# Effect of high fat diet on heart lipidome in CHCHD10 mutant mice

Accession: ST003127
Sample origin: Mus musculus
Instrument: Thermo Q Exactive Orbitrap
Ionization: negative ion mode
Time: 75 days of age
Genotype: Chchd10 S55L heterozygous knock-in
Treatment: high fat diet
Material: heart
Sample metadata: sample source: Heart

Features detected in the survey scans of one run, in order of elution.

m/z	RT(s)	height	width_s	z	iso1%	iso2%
849.499	1044	2.0e5	10	-	-	-
1517.129	1045	4.7e5	8	1	82	49
1165.988	1045	2.1e5	16	-	-	-
578.513	1045	1.8e5	10	1	27	-
951.456	1045	1.6e5	8	-	-	-
815.598	1045	1.1e5	7	-	-	-
865.592	1046	3.3e5	11	-	-	-
848.485	1046	1.8e5	11	-	-	-
737.584	1046	1.3e5	5	-	-	-
294.179	1046	5.3e4	17	-	-	-
848.545	1048	5.0e5	13	-	-	-
793.608	1048	2.8e5	10	1	79	-
1595.141	1048	1.7e5	8	-	-	-
734.512	1048	1.6e5	8	-	-	-
205.654	1048	1.1e5	7	-	-	-
895.486	1048	1.1e5	9	-	-	-
379.268	1048	5.1e4	10	-	-	-
748.559	1048	5.1e4	6	-	-	-
221.894	1049	2.0e5	10	-	-	-
971.528	1049	1.6e5	8	1	96	-
554.479	1050	3.1e5	10	1	46	-
1576.124	1050	1.6e5	11	-	-	-
912.454	1050	1.2e5	7	-	-	-
222.145	1050	9.2e4	10	-	-	-
878.553	1051	6.2e5	9	1	48	-
800.536	1051	2.9e5	10	-	-	-
750.542	1051	2.7e5	9	-	-	-
887.450	1051	1.9e5	9	-	-	-
1017.524	1051	1.2e5	7	-	-	-
1594.141	1051	1.2e5	7	-	-	-
954.009	1051	1.1e5	9	-	-	-
1233.784	1051	1.1e5	11	-	-	-
340.203	1051	4.9e4	8	-	-	-
222.019	1051	4.9e4	7	-	-	-
231.931	1052	3.2e5	38	-	-	-
887.639	1052	3.1e5	9	-	-	-
571.469	1052	1.5e5	10	-	-	-
857.512	1052	1.1e5	7	-	-	-
839.592	1053	2.9e5	11	-	-	-
908.565	1053	1.8e5	6	1	50	-
870.548	1053	1.3e5	9	-	-	-
773.608	1053	1.1e5	5	-	-	-
945.513	1053	1.0e5	8	-	-	-
923.582	1053	1.0e5	5	-	-	-
1291.749	1053	8.2e4	6	-	-	-
1566.966	1053	7.7e4	8	-	-	-
841.521	1054	3.8e5	8	1	48	-
904.569	1054	3.2e5	10	-	-	-
1275.748	1054	2.2e5	5	1	91	-
848.581	1054	1.5e5	13	-	-	-
1480.045	1056	1.8e5	9	-	-	-
818.583	1056	1.1e5	8	-	-	-
866.593	1057	5.7e5	13	1	49	-
1430.024	1057	4.2e5	5	1	95	44
1486.021	1057	2.0e5	6	-	-	-
1507.084	1057	1.7e5	6	-	-	-
821.553	1057	1.6e5	10	-	-	-
633.506	1057	1.3e5	5	-	-	-
635.883	1057	1.1e5	6	-	-	-
1500.111	1057	5.6e4	6	-	-	-
297.243	1057	5.2e4	8	-	-	-
1259.799	1058	4.2e5	9	1	71	25
849.561	1058	3.7e5	22	-	-	-
801.568	1058	3.6e5	10	-	-	-
1504.071	1058	2.3e5	7	1	87	-
882.489	1058	2.1e5	15	-	-	-
894.444	1058	2.0e5	5	-	-	-
1542.090	1058	2.0e5	6	1	80	-
297.153	1058	1.3e5	28	-	-	-
236.105	1058	1.3e5	15	-	-	-
1533.095	1058	1.3e5	11	-	-	-
1530.088	1059	4.2e5	11	1	116	-
1516.011	1059	4.0e5	6	1	124	56
830.477	1059	3.9e5	15	1	82	-
1537.047	1059	2.0e5	10	-	-	-
1484.010	1059	1.9e5	5	-	-	-
876.473	1060	4.6e5	11	1	68	-
311.169	1060	4.2e5	43	1	20	-
1538.094	1060	3.7e5	6	1	77	-
339.200	1060	3.6e5	53	-	-	-
745.968	1060	3.2e5	7	-	-	-
1249.779	1060	2.6e5	10	1	94	-
844.490	1060	2.6e5	15	-	-	-
933.599	1060	2.3e5	15	-	-	-
327.232	1060	2.1e5	8	-	-	-
473.282	1060	1.5e5	17	-	-	-
232.365	1060	8.4e4	8	-	-	-
294.179	1060	6.7e4	14	-	-	-
1524.047	1061	4.9e5	9	1	77	50
1456.037	1061	4.3e5	9	1	76	-
787.596	1061	3.6e5	9	1	59	-
747.426	1061	3.5e5	6	-	-	-
747.607	1061	3.1e5	11	-	-	-
791.592	1061	2.2e5	11	-	-	-
570.466	1061	2.2e5	10	-	-	-
748.057	1061	1.8e5	8	-	-	-
232.370	1061	9.4e4	10	-	-	-
534.490	1061	7.7e4	9	-	-	-
1512.039	1063	5.8e5	13	1	87	-
1584.065	1063	5.7e5	10	1	106	51
846.438	1063	3.0e5	9	-	-	-
933.447	1063	2.9e5	13	1	83	-
858.525	1063	2.5e5	15	1	56	-
634.882	1063	2.4e5	17	-	-	-
1536.043	1063	2.4e5	16	-	-	-
803.517	1063	2.0e5	13	-	-	-
880.570	1063	1.9e5	11	-	-	-
221.154	1063	8.5e4	13	-	-	-
747.572	1064	4.4e5	11	-	-	-
481.332	1064	6.6e4	18	-	-	-
1482.054	1065	4.4e5	9	1	89	48
1510.027	1065	3.2e5	11	1	66	-
326.187	1065	1.6e5	13	-	-	-
1506.065	1065	8.0e4	7	-	-	-
265.148	1065	5.7e4	15	-	-	-
293.176	1066	4.4e5	39	-	-	-
325.184	1066	4.3e5	31	-	-	-
1561.064	1066	2.1e5	6	-	-	-
794.535	1067	2.9e5	8	-	-	-
771.963	1067	1.8e5	9	-	-	-
762.567	1067	1.4e5	10	-	-	-
1538.056	1068	3.0e5	8	1	93	-
1543.033	1068	2.8e5	8	-	-	-
856.494	1068	2.0e5	8	-	-	-
952.590	1069	3.6e5	9	1	59	-
902.486	1069	2.8e5	6	-	-	-
1540.112	1069	2.7e5	5	1	110	66
857.504	1069	2.6e5	7	-	-	-
831.587	1069	2.2e5	11	-	-	-
752.525	1069	2.2e5	15	-	-	-
1466.974	1069	1.6e5	7	-	-	-
835.568	1069	1.2e5	5	-	-	-
848.582	1071	3.4e5	9	-	-	-
875.565	1071	2.9e5	9	1	46	-
1545.111	1071	2.7e5	5	-	-	-
1557.108	1071	2.4e5	7	-	-	-
1566.122	1071	2.2e5	6	1	78	-
783.518	1071	1.4e5	15	-	-	-
561.489	1071	1.1e5	22	-	-	-
249.978	1072	1.0e5	38	-	-	-
842.591	1073	6.2e5	15	1	52	21
1574.116	1073	4.2e5	14	1	93	-
693.997	1073	3.8e5	76	-	-	-
825.566	1073	3.0e5	20	-	-	-
981.567	1073	2.1e5	3	-	-	-
824.547	1073	1.8e5	14	-	-	-
844.563	1073	1.3e5	6	-	-	-
233.154	1073	9.6e4	30	-	-	-
864.613	1074	5.6e5	9	-	-	-
219.528	1075	9.8e4	10	-	-	-
963.560	1076	2.8e5	16	-	-	-
794.571	1076	2.3e5	8	-	-	-
921.599	1076	1.4e5	8	-	-	-
219.901	1077	3.6e5	10	-	-	-
877.908	1077	3.3e5	10	1	69	-
865.618	1077	2.6e5	10	-	-	-
1576.122	1077	1.9e5	15	-	-	-
647.466	1077	1.8e5	11	-	-	-
220.152	1077	6.8e4	8	-	-	-
1026.526	1079	1.9e5	13	-	-	-
219.776	1079	1.5e5	10	-	-	-
1019.671	1079	1.2e5	10	1	53	-
1008.550	1080	4.0e5	14	1	60	-
962.555	1080	3.7e5	14	-	-	-
930.561	1080	2.6e5	13	1	47	-
581.498	1080	1.4e5	7	-	-	-
299.259	1080	5.0e4	21	-	-	-
832.513	1081	3.9e5	15	1	49	-
955.552	1081	2.4e5	10	1	79	-
734.512	1081	1.3e5	6	-	-	-
820.578	1082	3.0e5	13	-	-	-
778.539	1082	2.8e5	8	-	-	-
949.589	1082	2.2e5	13	-	-	-
673.481	1083	4.3e5	15	-	-	-
992.572	1083	1.5e5	6	-	-	-
824.582	1083	9.1e4	5	-	-	-
1014.567	1084	2.0e5	15	1	75	-
858.528	1085	5.0e5	9	1	55	-
1266.984	1085	1.4e5	22	-	-	-
1540.072	1085	1.3e5	8	1	97	-
640.625	1085	1.3e5	8	-	-	-
843.536	1085	1.2e5	7	-	-	-
1460.087	1085	9.3e4	10	-	-	-
695.995	1085	7.9e4	14	-	-	-
339.200	1087	2.4e5	16	-	-	-
808.512	1087	1.8e5	8	1	64	-
702.508	1087	1.4e5	6	-	-	-
1209.783	1087	1.3e5	6	-	-	-
853.535	1087	8.2e4	6	-	-	-
1433.072	1088	3.1e5	8	1	103	45
231.931	1088	2.3e5	14	-	-	-
674.485	1088	2.0e5	15	-	-	-
634.882	1088	1.3e5	14	-	-	-
1488.042	1088	1.2e5	5	1	109	-
294.179	1088	8.4e4	17	-	-	-
689.005	1088	8.1e4	8	-	-	-
1514.054	1089	3.5e5	7	1	123	55
807.490	1089	2.8e5	7	-	-	-
852.471	1089	2.4e5	7	1	40	-
1470.031	1089	2.2e5	5	1	94	-
